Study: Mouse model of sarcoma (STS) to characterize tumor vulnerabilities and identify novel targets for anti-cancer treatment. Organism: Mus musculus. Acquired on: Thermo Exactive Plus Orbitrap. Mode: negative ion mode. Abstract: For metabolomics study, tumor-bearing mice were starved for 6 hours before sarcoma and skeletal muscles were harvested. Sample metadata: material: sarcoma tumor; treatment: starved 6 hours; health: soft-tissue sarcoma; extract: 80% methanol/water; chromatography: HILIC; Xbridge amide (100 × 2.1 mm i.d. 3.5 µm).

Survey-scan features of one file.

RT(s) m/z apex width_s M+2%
534 314.906 6.1e4 6 -
534 384.996 6.0e4 6 -
534 357.000 5.6e4 12 -
534 463.978 5.5e4 6 -
534 272.970 5.2e4 5 -
534 127.001 4.4e4 21 -
534 196.945 4.1e4 5 -
534 354.915 3.5e4 5 -
534 224.166 3.2e4 10 -
534 246.063 3.0e4 5 -
535 376.906 2.5e5 5 -
535 352.868 2.2e5 5 -
535 295.907 2.2e5 6 -
535 450.844 2.1e5 5 -
535 432.816 1.9e5 5 -
535 474.883 1.6e5 5 -
535 628.771 1.5e5 6 -
535 378.865 1.5e5 5 -
535 530.792 1.5e5 4 -
535 337.092 1.5e5 6 -
535 328.891 1.3e5 5 -
535 492.837 1.3e5 4 -
535 289.995 1.2e5 7 -
535 280.887 1.1e5 5 -
535 387.972 7.4e4 7 -
535 290.935 6.7e4 5 -
535 690.787 6.1e4 5 -
535 298.899 5.6e4 6 -
535 354.968 5.2e4 8 -
535 228.039 4.7e4 5 -
535 216.994 4.2e4 7 -
535 373.922 3.7e4 20 -
535 143.021 3.2e4 30 -
536 824.726 1.8e5 19 -
536 332.878 1.4e5 22 -
536 296.919 1.2e5 20 -
536 494.853 9.4e4 20 -
536 137.996 7.7e4 22 -
536 672.838 6.9e4 16 -
536 466.813 5.8e4 5 -
536 630.770 5.4e4 7 -
536 187.001 4.8e4 6 -
536 468.924 4.0e4 5 -
536 491.918 3.5e4 7 -
537 354.925 2.5e5 20 -
537 592.831 2.0e5 16 -
537 804.759 1.6e5 12 -
537 394.896 1.6e5 20 -
537 564.852 1.6e5 19 -
537 672.796 1.4e5 17 -
537 670.839 1.4e5 22 -
537 156.926 1.4e5 15 -
537 922.703 1.3e5 16 -
537 430.855 1.3e5 20 -
537 755.772 1.2e5 12 -
537 738.796 1.2e5 10 -
537 156.977 1.1e5 10 -
537 706.782 1.0e5 16 -
537 924.703 9.9e4 8 -
537 820.767 8.4e4 10 -
537 674.797 8.3e4 16 -
537 626.811 7.2e4 15 -
537 466.874 6.7e4 19 -
537 576.818 6.3e4 7 -
537 708.778 6.2e4 16 -
537 942.734 5.5e4 13 -
537 608.912 5.4e4 15 -
537 471.899 5.1e4 8 -
537 657.792 4.7e4 15 -
537 826.789 4.6e4 8 -
537 662.829 3.9e4 14 -
538 840.760 3.3e5 15 64
538 735.803 3.2e5 10 -
538 689.818 2.8e5 13 -
538 526.833 2.6e5 17 -
538 412.907 2.2e5 17 -
538 854.747 2.1e5 13 -
538 624.813 1.7e5 17 -
538 853.749 1.7e5 12 -
538 938.735 1.7e5 15 -
538 728.882 1.6e5 12 -
538 768.818 1.4e5 14 -
538 412.958 1.3e5 20 -
538 764.786 1.3e5 8 -
538 528.831 1.3e5 15 -
538 492.873 1.3e5 17 -
538 584.867 1.3e5 16 -
538 396.980 1.1e5 21 -
538 665.807 1.1e5 14 -
538 494.956 1.1e5 15 -
538 714.797 1.1e5 12 -
538 732.840 1.0e5 10 -
538 866.796 1.0e5 12 -
538 757.769 9.9e4 14 -
538 964.774 8.9e4 10 -
538 390.900 8.8e4 19 -
538 814.771 8.6e4 8 -
538 868.754 8.5e4 13 -
538 828.819 8.3e4 12 -
538 730.880 7.7e4 10 -
538 746.778 7.1e4 15 -
538 966.731 6.9e4 12 -
538 870.751 6.8e4 10 -
538 648.800 6.2e4 17 -
538 658.791 5.8e4 15 -
538 924.837 5.3e4 8 -
538 778.782 5.3e4 8 -
538 488.887 5.1e4 9 -
538 553.881 4.9e4 15 -
538 860.722 4.8e4 9 -
538 496.870 4.7e4 9 -
538 863.763 4.3e4 10 -
538 536.862 3.4e4 7 -
538 485.949 3.0e4 19 -
538 398.978 2.4e4 8 -
540 630.904 3.3e5 13 -
540 510.883 2.8e5 15 -
540 834.778 2.8e5 9 41
540 787.795 2.5e5 12 -
540 903.735 2.1e5 12 -
540 952.725 1.9e5 9 55
540 833.780 1.9e5 9 -
540 855.746 1.9e5 10 -
540 805.758 1.8e5 13 38
540 961.780 1.8e5 7 -
540 902.737 1.6e5 9 -
540 802.819 1.5e5 8 -
540 737.303 1.5e5 10 -
540 632.902 1.3e5 9 -
540 931.758 1.2e5 7 -
540 835.281 1.1e5 8 -
540 953.227 1.1e5 8 -
540 863.802 9.8e4 8 -
540 292.924 9.5e4 22 -
540 666.807 9.0e4 13 -
540 982.249 8.8e4 7 -
540 770.818 8.7e4 7 -
540 702.846 8.0e4 5 -
540 883.271 7.7e4 8 73
540 862.803 7.6e4 6 -
540 962.281 7.5e4 3 -
540 933.259 7.2e4 6 -
540 763.788 6.8e4 13 -
540 858.726 6.7e4 10 -
540 960.779 6.7e4 6 -
540 834.282 6.0e4 8 -
540 830.817 5.9e4 8 -
540 814.812 5.9e4 6 -
540 822.761 5.7e4 10 -
540 868.794 5.6e4 9 -
540 724.789 5.4e4 14 -
541 984.742 3.3e5 10 20
541 846.833 3.3e5 9 -
541 632.862 2.7e5 10 -
541 650.854 2.7e5 16 -
541 983.749 2.7e5 10 -
541 240.952 2.3e5 16 -
541 944.812 2.0e5 8 23
541 932.757 1.6e5 8 -
541 730.841 1.5e5 10 -
541 940.740 1.4e5 15 -
541 634.862 1.4e5 8 -
541 912.789 1.3e5 7 -
541 160.968 1.2e5 22 -
541 911.790 1.2e5 6 -
541 510.935 1.1e5 15 -
541 688.315 1.1e5 10 -
541 804.818 1.0e5 8 -
541 786.293 9.7e4 10 -
541 716.797 9.7e4 9 -
541 826.860 9.4e4 10 -
541 904.237 9.1e4 10 51
541 687.317 8.7e4 10 -
541 844.757 8.5e4 12 -
541 258.964 8.4e4 13 -
541 900.797 8.2e4 9 -
541 770.777 8.2e4 15 -
541 314.930 7.7e4 19 -
541 112.732 7.4e4 10 -
541 903.239 7.1e4 9 -
541 780.824 6.7e4 13 -
541 981.251 6.2e4 6 -
541 944.734 5.9e4 8 -
541 366.961 5.1e4 9 -
541 398.893 5.0e4 9 -
541 828.857 4.6e4 8 -
541 108.975 4.6e4 8 -
541 202.939 2.7e4 10 -
541 857.244 2.7e4 9 -
541 137.227 2.5e4 7 -
541 109.197 2.5e4 5 -
542 552.875 3.0e5 16 -
542 885.773 2.8e5 10 -
542 704.842 2.2e5 13 54
542 605.869 2.1e5 14 -
542 256.947 1.8e5 21 -
542 756.771 1.4e5 14 -
542 951.728 1.3e5 8 -
542 715.797 1.1e5 13 -
542 785.294 1.1e5 8 -
542 736.304 1.1e5 13 -
542 722.790 1.0e5 15 -
542 160.993 9.3e4 16 -
542 313.936 8.6e4 17 -
542 855.249 7.4e4 12 -
542 813.775 7.3e4 12 -
542 772.774 7.2e4 14 -
542 738.300 7.0e4 9 -
542 923.705 6.5e4 14 -
542 926.796 6.4e4 7 -
542 566.849 6.1e4 17 -
542 968.728 5.8e4 13 -
542 757.272 5.7e4 13 -
542 159.973 5.5e4 21 -
542 913.291 5.2e4 9 -
542 906.729 5.1e4 10 -
542 554.876 4.2e4 12 -
542 610.861 4.0e4 12 -
542 939.738 3.9e4 13 -
542 912.748 3.4e4 10 -
543 157.013 1.8e5 12 -
543 707.781 9.2e4 16 -
543 631.908 6.8e4 5 -
543 652.854 5.8e4 14 -
543 638.823 5.2e4 7 -
543 874.716 5.2e4 8 -
543 862.763 5.1e4 9 -
543 833.742 4.8e4 8 -
543 739.794 3.9e4 7 -
544 934.755 5.8e4 9 -
544 586.865 5.6e4 13 -
544 682.846 5.1e4 15 -
544 878.801 4.0e4 9 -
544 310.916 3.7e4 5 -
544 902.796 3.2e4 10 -
545 454.900 1.7e5 17 -
545 806.259 8.0e4 8 -
545 856.248 7.5e4 10 -
545 453.905 6.1e4 17 -
545 396.894 6.0e4 12 -
545 494.871 4.7e4 16 -
545 196.945 4.2e4 12 -
545 408.884 4.0e4 12 -
545 756.274 3.9e4 9 -
545 706.891 3.9e4 12 -
545 429.860 3.6e4 17 -
545 590.888 3.4e4 6 -
545 242.080 3.3e4 7 -
545 157.120 2.6e4 10 -
547 116.978 9.7e4 16 -
547 760.748 5.5e4 16 -
547 156.949 5.0e4 19 -
547 156.963 4.9e4 15 -
547 805.261 3.9e4 13 -
547 803.776 3.5e4 12 -
548 574.819 1.1e5 19 -
548 788.765 9.1e4 11 -
548 157.057 8.1e4 8 -
548 645.806 5.8e4 17 -
548 758.763 2.7e4 9 -
548 496.955 2.6e4 13 -
548 155.002 2.5e4 10 -
548 221.984 2.3e4 9 -
549 646.803 2.2e5 19 -
549 826.726 1.0e5 17 -
549 825.728 5.0e4 17 -
549 808.754 2.6e4 8 -
550 546.823 3.4e5 20 59
550 388.912 2.4e5 13 -
550 726.749 2.0e5 20 41
550 628.771 1.7e5 8 42
550 530.792 1.6e5 7 -
550 314.980 1.5e5 24 -
550 378.865 1.3e5 10 -
550 486.889 1.2e5 20 -
550 590.814 1.1e5 20 -
550 492.837 1.1e5 8 -
550 396.876 9.2e4 9 -
550 157.013 8.9e4 6 -
550 476.841 8.2e4 9 -
550 524.844 7.2e4 12 -
550 564.791 6.4e4 20 -
550 592.811 6.2e4 11 -
550 690.787 5.6e4 6 -
550 662.768 5.1e4 17 -
550 298.899 5.0e4 8 -
550 550.818 5.0e4 11 -
550 237.989 4.4e4 13 -
550 390.911 4.1e4 11 -
550 452.947 4.0e4 6 -
550 220.996 3.6e4 13 -
550 452.842 3.3e4 8 -
550 494.835 3.2e4 11 -
550 258.945 3.1e4 6 -
550 330.888 3.1e4 6 -
550 263.475 3.0e4 19 -
550 145.062 2.9e4 12 -
550 566.789 2.7e4 7 -
550 782.717 2.7e4 5 -
550 622.824 2.6e4 6 -
550 129.056 2.3e4 7 -
550 269.116 2.0e4 8 -
551 156.999 3.4e5 20 -
551 192.018 9.9e4 7 -
551 370.947 7.8e4 10 -
551 337.092 6.5e4 7 -
551 290.935 6.3e4 10 -
551 468.924 5.1e4 8 -
551 384.996 4.4e4 8 -
551 684.739 3.7e4 5 -
551 228.039 3.6e4 12 -
551 301.000 3.3e4 8 -
551 380.863 3.1e4 6 -
551 246.063 2.9e4 6 -
551 354.866 2.8e4 7 -
551 198.924 2.7e4 8 -
551 434.831 2.3e4 5 -
551 608.838 1.7e4 8 -
552 334.838 3.2e5 6 -
552 432.816 2.1e5 7 -
552 196.926 2.0e5 10 -
552 328.891 1.5e5 8 -
552 252.039 1.4e5 22 -
552 238.859 1.2e5 5 -
552 394.860 1.2e5 8 -
552 160.949 1.1e5 10 -
552 336.837 1.1e5 6 -
552 296.883 1.0e5 8 -
552 116.960 1.0e5 8 -
552 225.099 1.0e5 8 -
552 280.887 9.9e4 8 -
552 230.913 9.8e4 8 -
552 292.828 7.9e4 5 -
552 434.814 7.4e4 7 -
552 214.936 7.3e4 8 -
552 426.867 6.8e4 8 -
552 532.790 6.4e4 8 -
552 288.869 6.2e4 6 -
552 368.836 5.0e4 6 -
552 272.970 4.9e4 7 -
552 390.805 4.8e4 5 -
552 488.781 4.6e4 5 -
552 216.994 4.6e4 11 -
552 354.970 4.3e4 12 -
552 216.135 4.0e4 5 -
552 224.166 4.0e4 10 -
552 396.858 3.2e4 6 -
552 286.880 3.0e4 6 -
552 129.092 2.3e4 10 -
552 132.946 2.2e4 7 -
552 203.030 2.1e4 5 -
554 572.861 2.0e5 22 -
554 530.849 9.0e4 5 -
554 140.012 7.4e4 14 -
554 628.828 6.7e4 7 -
554 612.798 6.2e4 4 -
554 154.916 4.2e4 5 -
554 194.956 3.9e4 8 -
554 256.938 3.3e4 5 -
554 271.105 3.0e4 7 -
554 726.807 2.9e4 8 -
554 710.775 2.9e4 6 -
554 354.915 2.9e4 10 -
554 510.861 2.7e4 10 -
555 474.883 3.4e5 5 -
555 220.887 2.8e5 4 -
555 490.914 2.6e5 13 -
555 314.906 2.1e5 5 -
555 318.865 2.0e5 4 -
555 432.873 1.7e5 5 -
555 296.959 1.0e5 5 -
555 476.881 9.5e4 4 -
555 416.842 9.3e4 4 -
555 492.912 7.5e4 22 -
555 412.883 6.3e4 5 -
555 215.010 2.6e4 15 -
556 400.925 3.0e5 4 -
556 378.961 1.9e5 4 -
556 638.892 1.5e5 4 -
556 286.916 1.4e5 4 -
556 180.952 8.1e4 5 -
556 356.964 4.5e4 7 -
556 322.956 3.3e4 11 -
557 298.932 3.1e5 5 -
557 540.969 2.8e5 5 -
557 622.918 2.5e5 5 -
557 646.936 2.4e5 6 -
557 482.928 2.4e5 5 -
557 236.065 2.4e5 14 -
557 564.932 2.2e5 5 -
557 380.935 2.1e5 8 -
557 704.922 1.9e5 5 -
557 556.945 1.4e5 15 -
557 306.982 1.4e5 7 -
557 712.910 1.4e5 7 -
557 460.964 1.3e5 6 -
557 630.905 1.2e5 6 -
557 744.913 1.2e5 4 -
557 142.996 9.9e4 8 -
557 526.936 9.5e4 4 -
